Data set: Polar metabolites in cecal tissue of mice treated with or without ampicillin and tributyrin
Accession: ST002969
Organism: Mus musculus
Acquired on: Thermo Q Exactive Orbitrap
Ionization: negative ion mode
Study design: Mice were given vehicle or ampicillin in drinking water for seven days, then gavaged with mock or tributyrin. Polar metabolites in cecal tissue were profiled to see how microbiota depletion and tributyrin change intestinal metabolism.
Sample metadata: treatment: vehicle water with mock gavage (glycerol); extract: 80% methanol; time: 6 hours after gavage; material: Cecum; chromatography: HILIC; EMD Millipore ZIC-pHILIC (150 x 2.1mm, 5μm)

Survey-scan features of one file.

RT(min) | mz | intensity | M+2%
0.10 | 106.041 | 7.6e6 | -
0.10 | 110.036 | 5.5e5 | -
0.10 | 132.057 | 5.2e5 | -
0.10 | 92.026 | 4.5e5 | -
0.10 | 65.014 | 3.4e5 | -
0.60 | 106.041 | 9.3e6 | -
0.60 | 107.036 | 1.4e6 | -
0.60 | 82.041 | 7.2e5 | -
0.60 | 110.036 | 6.7e5 | -
0.60 | 92.026 | 5.5e5 | -
0.60 | 132.057 | 5.5e5 | -
0.60 | 145.052 | 5.2e5 | -
0.60 | 65.014 | 5.1e5 | -
0.60 | 91.030 | 4.8e5 | -
0.60 | 68.014 | 3.9e5 | -
0.60 | 121.052 | 3.5e5 | -
0.60 | 66.010 | 3.3e5 | -
0.60 | 120.057 | 3.3e5 | -
1.26 | 128.010 | 3.3e5 | -
1.42 | 106.041 | 7.7e6 | 1
1.42 | 107.036 | 1.2e6 | -
1.42 | 109.041 | 7.4e5 | -
1.42 | 110.036 | 5.6e5 | -
1.42 | 145.052 | 4.9e5 | -
1.42 | 132.057 | 4.8e5 | -
1.42 | 92.026 | 3.9e5 | -
1.79 | 106.041 | 6.1e6 | -
1.79 | 107.036 | 1.1e6 | -
1.79 | 132.057 | 4.2e5 | -
1.79 | 110.036 | 4.2e5 | -
1.79 | 92.026 | 4.2e5 | -
1.79 | 145.052 | 4.0e5 | -
1.79 | 65.014 | 3.5e5 | -
1.79 | 65.998 | 3.5e5 | -
1.89 | 727.529 | 1.8e6 | -
1.89 | 725.513 | 1.0e6 | -
1.89 | 489.278 | 6.9e5 | -
1.89 | 803.522 | 4.5e5 | -
1.89 | 750.515 | 3.0e5 | -
1.92 | 465.304 | 1.4e8 | 3
1.92 | 865.503 | 2.0e7 | 24
1.92 | 817.503 | 8.1e6 | -
1.92 | 473.283 | 5.0e6 | 6
1.92 | 819.518 | 4.9e6 | 24
1.92 | 479.320 | 3.7e6 | -
1.92 | 477.304 | 3.6e6 | -
1.92 | 699.498 | 2.4e6 | -
1.92 | 701.513 | 2.0e6 | 10
1.92 | 841.503 | 2.0e6 | -
1.92 | 493.336 | 1.8e6 | -
1.92 | 723.498 | 1.2e6 | -
1.92 | 491.320 | 1.2e6 | -
1.92 | 815.488 | 1.2e6 | -
1.92 | 843.517 | 1.2e6 | -
1.92 | 653.302 | 1.1e6 | 12
1.92 | 751.529 | 1.0e6 | 28
1.92 | 793.502 | 9.7e5 | -
1.92 | 839.487 | 7.7e5 | -
1.92 | 791.488 | 7.0e5 | -
1.92 | 795.514 | 5.8e5 | -
1.92 | 673.482 | 3.7e5 | 27
1.94 | 298.943 | 1.1e6 | -
1.95 | 463.289 | 1.4e7 | -
1.95 | 507.315 | 5.5e5 | -
1.95 | 737.594 | 4.4e5 | -
1.95 | 767.487 | 3.4e5 | -
1.95 | 794.538 | 3.4e5 | -
1.98 | 479.284 | 7.2e5 | -
1.98 | 509.331 | 5.3e5 | -
2.03 | 106.041 | 7.9e6 | -
2.03 | 83.025 | 2.4e6 | -
2.03 | 107.036 | 8.9e5 | -
2.03 | 109.041 | 7.5e5 | -
2.03 | 65.014 | 6.6e5 | -
2.03 | 165.041 | 6.4e5 | -
2.03 | 68.014 | 5.4e5 | -
2.03 | 110.036 | 4.8e5 | -
2.03 | 92.026 | 4.7e5 | -
2.03 | 65.998 | 4.6e5 | -
2.03 | 145.052 | 4.1e5 | -
2.03 | 132.057 | 3.6e5 | -
2.03 | 91.030 | 3.3e5 | -
2.03 | 82.030 | 3.2e5 | -
2.07 | 681.297 | 1.4e7 | 9
2.07 | 531.303 | 1.2e7 | 7
2.07 | 697.292 | 5.5e6 | 8
2.07 | 731.460 | 1.6e6 | 15
2.07 | 663.521 | 1.3e6 | -
2.07 | 637.505 | 1.3e6 | -
2.07 | 661.506 | 1.1e6 | -
2.07 | 591.340 | 6.9e5 | -
2.07 | 635.490 | 5.9e5 | -
2.07 | 573.314 | 4.9e5 | -
2.07 | 577.324 | 4.8e5 | -
2.07 | 639.520 | 4.2e5 | -
2.07 | 665.356 | 3.7e5 | -
2.07 | 667.412 | 3.6e5 | -
2.07 | 653.501 | 3.3e5 | -
2.07 | 529.463 | 3.2e5 | -
2.09 | 265.148 | 1.5e8 | 4
2.09 | 293.179 | 1.3e6 | -
2.09 | 279.164 | 9.0e5 | -
2.09 | 309.174 | 4.5e5 | -
2.09 | 279.127 | 3.6e5 | -
2.10 | 655.422 | 2.2e6 | -
2.10 | 695.512 | 7.4e5 | -
2.10 | 669.496 | 7.1e5 | -
2.10 | 665.536 | 6.8e5 | -
2.10 | 693.496 | 5.1e5 | -
2.10 | 679.516 | 4.1e5 | -
2.10 | 750.484 | 4.0e5 | -
2.10 | 677.501 | 3.7e5 | -
2.10 | 709.490 | 3.7e5 | -
2.10 | 441.252 | 3.3e5 | -
2.12 | 325.184 | 8.6e6 | 5
2.12 | 311.169 | 7.7e6 | 4
2.12 | 297.153 | 4.6e6 | 5
2.12 | 307.159 | 3.1e6 | 10
2.12 | 339.200 | 2.3e6 | -
2.12 | 293.143 | 1.6e6 | 9
2.12 | 72.992 | 9.8e5 | -
2.12 | 96.960 | 8.7e5 | -
2.12 | 335.190 | 7.1e5 | -
2.12 | 79.957 | 6.9e5 | -
2.12 | 321.174 | 5.1e5 | -
2.12 | 303.200 | 3.5e5 | -
2.13 | 640.401 | 3.3e6 | 9
2.13 | 481.300 | 1.5e6 | -
2.13 | 490.358 | 6.4e5 | -
2.13 | 875.299 | 3.7e5 | -
2.13 | 525.380 | 3.6e5 | -
2.13 | 700.437 | 3.5e5 | -
2.15 | 283.264 | 7.2e7 | 2
2.15 | 403.306 | 3.5e7 | 4
2.15 | 327.233 | 2.7e6 | -
2.15 | 374.245 | 2.2e6 | -
2.15 | 420.251 | 2.0e6 | -
2.15 | 329.249 | 8.4e5 | -
2.15 | 269.249 | 8.1e5 | -
2.15 | 275.169 | 6.4e5 | -
2.15 | 209.085 | 6.0e5 | -
2.15 | 390.286 | 4.6e5 | -
2.15 | 307.264 | 4.6e5 | -
2.15 | 269.122 | 4.5e5 | -
2.15 | 401.291 | 4.4e5 | -
2.15 | 357.301 | 3.3e5 | -
2.15 | 641.573 | 7.6e6 | 10
2.15 | 736.521 | 5.8e6 | -
2.15 | 639.558 | 5.6e6 | -
2.15 | 687.579 | 4.9e6 | 11
2.15 | 745.504 | 4.1e6 | -
2.15 | 715.610 | 2.8e6 | 11
2.15 | 769.503 | 2.0e6 | -
2.15 | 461.270 | 1.4e6 | -
2.15 | 797.534 | 1.2e6 | -
2.15 | 840.557 | 8.3e5 | -
2.15 | 447.333 | 8.0e5 | -
2.15 | 477.343 | 7.7e5 | -
2.15 | 499.364 | 6.9e5 | -
2.15 | 731.524 | 5.5e5 | -
2.15 | 708.491 | 5.1e5 | -
2.15 | 457.226 | 5.1e5 | -
2.15 | 535.274 | 4.8e5 | -
2.15 | 655.149 | 4.3e5 | -
2.15 | 723.480 | 4.3e5 | -
2.15 | 669.605 | 4.1e5 | -
2.15 | 438.271 | 4.1e5 | -
2.15 | 551.269 | 4.0e5 | -
2.15 | 667.589 | 3.5e5 | -
2.15 | 671.143 | 3.2e5 | -
2.15 | 471.333 | 3.2e5 | -
2.18 | 375.275 | 4.7e7 | 3
2.18 | 281.249 | 3.5e7 | -
2.18 | 303.233 | 3.3e6 | -
2.18 | 116.929 | 1.2e6 | -
2.18 | 309.280 | 1.1e6 | -
2.18 | 329.270 | 1.0e6 | 31
2.18 | 305.249 | 7.7e5 | -
2.18 | 320.190 | 6.9e5 | -
2.18 | 327.254 | 6.4e5 | -
2.18 | 301.217 | 6.2e5 | -
2.18 | 399.275 | 5.8e5 | -
2.18 | 134.047 | 4.1e5 | -
2.18 | 362.237 | 3.9e5 | -
2.18 | 395.274 | 3.5e5 | -
2.18 | 325.238 | 3.4e5 | -
2.18 | 419.302 | 3.3e5 | -
2.18 | 747.518 | 3.2e7 | -
2.18 | 613.542 | 1.4e7 | 10
2.18 | 611.526 | 6.6e6 | -
2.18 | 459.203 | 4.0e6 | 6
2.18 | 637.542 | 3.0e6 | -
2.18 | 605.406 | 2.9e6 | -
2.18 | 723.596 | 2.9e6 | 9
2.18 | 659.548 | 2.7e6 | 12
2.18 | 771.518 | 2.6e6 | -
2.18 | 699.496 | 1.6e6 | -
2.18 | 761.534 | 1.3e6 | -
2.18 | 694.568 | 1.1e6 | -
2.18 | 723.981 | 8.7e5 | -
2.18 | 656.502 | 8.5e5 | -
2.18 | 658.517 | 8.3e5 | -
2.18 | 671.466 | 8.1e5 | -
2.18 | 799.549 | 7.4e5 | -
2.18 | 559.474 | 7.1e5 | -
2.18 | 557.458 | 6.3e5 | -
2.18 | 547.312 | 6.3e5 | -
2.18 | 733.503 | 6.0e5 | -
2.18 | 657.506 | 6.0e5 | -
2.18 | 552.273 | 5.2e5 | -
2.18 | 695.468 | 5.2e5 | -
2.18 | 627.154 | 4.9e5 | -
2.18 | 546.321 | 4.7e5 | -
2.18 | 519.281 | 4.5e5 | -
2.18 | 492.310 | 4.5e5 | -
2.18 | 869.574 | 4.5e5 | -
2.18 | 616.400 | 4.5e5 | -
2.18 | 635.526 | 4.3e5 | -
2.18 | 808.550 | 4.3e5 | -
2.18 | 719.490 | 4.0e5 | -
2.18 | 537.290 | 3.8e5 | -
2.18 | 601.412 | 3.8e5 | -
2.18 | 522.321 | 3.6e5 | -
2.18 | 796.519 | 3.5e5 | -
2.18 | 485.267 | 3.3e5 | -
2.18 | 759.519 | 3.2e5 | -
2.18 | 599.527 | 3.2e5 | -
2.18 | 607.495 | 3.2e5 | -
2.18 | 457.317 | 3.1e5 | -
2.21 | 279.233 | 3.1e7 | -
2.21 | 61.988 | 1.6e6 | -
2.21 | 239.060 | 1.0e6 | -
2.21 | 393.278 | 9.8e5 | -
2.21 | 365.247 | 6.7e5 | -
2.21 | 347.244 | 6.4e5 | -
2.21 | 128.010 | 5.4e5 | -
2.21 | 236.096 | 5.1e5 | -
2.21 | 267.233 | 5.0e5 | -
2.21 | 171.103 | 4.8e5 | -
2.21 | 748.527 | 2.8e7 | -
2.21 | 746.514 | 2.5e7 | -
2.21 | 790.540 | 2.2e7 | 26
2.21 | 774.544 | 1.6e7 | -
2.21 | 788.524 | 1.2e7 | -
2.21 | 776.560 | 1.1e7 | -
2.21 | 772.529 | 1.0e7 | -
2.21 | 695.565 | 5.8e6 | 12
2.21 | 778.576 | 5.1e6 | -
2.21 | 609.510 | 3.9e6 | -
2.21 | 667.534 | 3.1e6 | 10
2.21 | 794.570 | 2.6e6 | 19
2.21 | 770.512 | 2.5e6 | -
2.21 | 508.304 | 2.5e6 | -
2.21 | 780.590 | 2.4e6 | 18
2.21 | 449.313 | 1.7e6 | -
2.21 | 786.508 | 1.6e6 | -
2.21 | 760.529 | 1.4e6 | -
2.21 | 870.588 | 1.2e6 | -
2.21 | 630.486 | 1.1e6 | -
2.21 | 528.274 | 1.0e6 | -
2.21 | 666.537 | 9.9e5 | -
2.21 | 806.610 | 9.5e5 | 28
2.21 | 800.560 | 8.5e5 | -
2.21 | 697.482 | 7.6e5 | -
2.21 | 654.486 | 7.6e5 | -
2.21 | 722.599 | 7.3e5 | -
2.21 | 734.511 | 5.5e5 | -
2.21 | 814.537 | 5.0e5 | 106
2.21 | 763.543 | 4.5e5 | -
2.21 | 780.555 | 4.4e5 | -
2.21 | 724.487 | 3.7e5 | -
2.21 | 538.352 | 3.7e5 | -
2.21 | 506.289 | 3.6e5 | -
2.21 | 754.539 | 3.2e5 | -
2.21 | 810.565 | 3.1e5 | -
2.21 | 560.336 | 3.1e5 | -
2.24 | 255.233 | 1.0e8 | 1
2.24 | 253.217 | 7.9e6 | -
2.24 | 277.217 | 3.0e6 | -
2.24 | 107.036 | 1.7e6 | -
2.24 | 241.217 | 6.8e5 | -
2.24 | 145.052 | 6.0e5 | -
2.24 | 431.265 | 4.2e5 | -
2.24 | 417.286 | 3.9e5 | -
2.24 | 415.270 | 3.7e5 | -
2.24 | 91.040 | 3.2e5 | -
2.24 | 766.539 | 4.9e7 | 20
2.24 | 722.514 | 2.5e7 | 17
2.24 | 764.524 | 2.3e7 | -
2.24 | 742.540 | 2.3e7 | 16
2.24 | 750.545 | 2.1e7 | 27
2.24 | 762.508 | 1.8e7 | -
2.24 | 740.524 | 1.5e7 | -
2.24 | 738.508 | 1.1e7 | -
2.24 | 585.510 | 1.1e7 | 8
2.24 | 726.545 | 2.8e6 | -
2.24 | 720.498 | 2.3e6 | -
2.24 | 846.587 | 2.3e6 | -
2.24 | 447.135 | 2.0e6 | -
2.24 | 736.492 | 2.0e6 | -
2.24 | 728.560 | 1.7e6 | 18
2.24 | 700.529 | 1.6e6 | 23
2.24 | 583.495 | 1.3e6 | -
2.24 | 698.514 | 1.2e6 | -
2.24 | 760.493 | 1.1e6 | -
2.24 | 728.525 | 1.1e6 | 28
2.24 | 843.559 | 1.0e6 | -
2.24 | 868.571 | 7.6e5 | -
2.24 | 752.523 | 7.4e5 | -
2.24 | 756.591 | 6.1e5 | -
2.24 | 756.555 | 4.7e5 | -
2.24 | 510.321 | 4.4e5 | -
2.24 | 782.535 | 3.7e5 | -
2.24 | 732.498 | 3.3e5 | -
2.24 | 494.289 | 3.2e5 | -
2.27 | 301.238 | 1.4e6 | -
2.27 | 170.021 | 3.7e5 | -
2.27 | 714.509 | 5.6e6 | -
2.27 | 850.561 | 2.2e6 | -
2.27 | 716.524 | 1.8e6 | -
2.27 | 712.493 | 9.0e5 | -
2.27 | 866.556 | 6.9e5 | -
2.27 | 480.273 | 4.1e5 | -
2.27 | 840.540 | 3.6e5 | -
2.30 | 227.202 | 3.8e6 | -
2.30 | 293.212 | 1.7e6 | -
2.30 | 828.576 | 6.7e6 | -
2.30 | 854.592 | 4.2e6 | -
2.30 | 852.576 | 2.3e6 | -
2.30 | 557.479 | 5.6e5 | -
2.32 | 269.212 | 5.7e5 | -
2.33 | 830.592 | 8.8e6 | 20
2.33 | 826.561 | 6.9e6 | -
2.33 | 842.556 | 2.0e6 | -
2.33 | 844.571 | 1.7e6 | -
2.33 | 847.591 | 1.1e6 | 15
2.35 | 299.259 | 6.0e5 | -
2.36 | 802.561 | 1.2e7 | -
2.36 | 804.575 | 5.8e6 | -
2.36 | 820.570 | 1.5e6 | 13
2.36 | 824.545 | 1.2e6 | -
2.36 | 800.545 | 1.1e6 | -
2.36 | 555.273 | 1.0e6 | -
2.36 | 816.577 | 5.5e5 | -
2.38 | 295.228 | 8.0e6 | 2
2.38 | 297.243 | 2.0e6 | 2
2.38 | 293.176 | 6.0e5 | -
2.38 | 193.090 | 5.9e5 | -
2.39 | 818.556 | 3.2e6 | -
2.39 | 607.422 | 3.7e5 | -
2.39 | 619.422 | 3.6e5 | -
2.41 | 199.170 | 1.2e6 | -
2.42 | 621.438 | 7.1e5 | -
2.42 | 806.581 | 6.3e5 | -
2.42 | 507.273 | 3.3e5 | -
2.44 | 311.223 | 4.4e6 | 2
2.45 | 483.273 | 3.5e5 | -
2.50 | 171.139 | 2.8e6 | -
2.50 | 271.228 | 5.5e5 | -
2.51 | 857.519 | 7.5e6 | -
2.51 | 871.535 | 5.4e5 | -
2.53 | 256.101 | 3.3e5 | -
2.54 | 834.528 | 1.1e7 | -
2.54 | 861.550 | 7.1e6 | 18
2.54 | 859.534 | 5.8e6 | -
2.54 | 855.504 | 9.0e5 | -
2.54 | 809.516 | 4.0e5 | -
2.57 | 810.530 | 6.3e6 | -
2.57 | 838.561 | 1.8e6 | 19
2.57 | 847.534 | 5.8e5 | -
2.57 | 807.504 | 3.8e5 | -
2.60 | 833.519 | 7.1e6 | -
2.60 | 812.544 | 3.9e6 | 18
2.60 | 784.514 | 8.6e5 | -
2.60 | 808.514 | 7.6e5 | -
2.60 | 831.504 | 6.3e5 | -
2.63 | 786.530 | 1.1e7 | -
2.63 | 788.545 | 7.2e6 | -
2.66 | 760.516 | 5.0e5 | -
2.69 | 157.123 | 2.9e6 | -
2.72 | 151.040 | 5.6e5 | -
2.72 | 221.082 | 3.1e5 | -
2.75 | 143.071 | 4.0e5 | -
2.75 | 747.566 | 8.0e6 | 13
2.75 | 763.561 | 2.9e6 | 27
2.75 | 616.471 | 6.7e5 | -
2.75 | 455.317 | 6.5e5 | -
2.78 | 106.041 | 1.3e7 | -
2.78 | 107.036 | 1.1e6 | -
2.78 | 109.041 | 9.5e5 | -
2.78 | 110.036 | 6.5e5 | -
2.78 | 145.052 | 6.2e5 | -
2.78 | 132.057 | 6.1e5 | -
2.78 | 120.057 | 4.8e5 | -
2.78 | 91.030 | 4.8e5 | -
2.78 | 92.026 | 4.8e5 | -
2.78 | 133.052 | 3.5e5 | -
2.78 | 130.041 | 3.3e5 | -
2.78 | 121.052 | 3.3e5 | -
2.78 | 733.549 | 3.8e5 | -
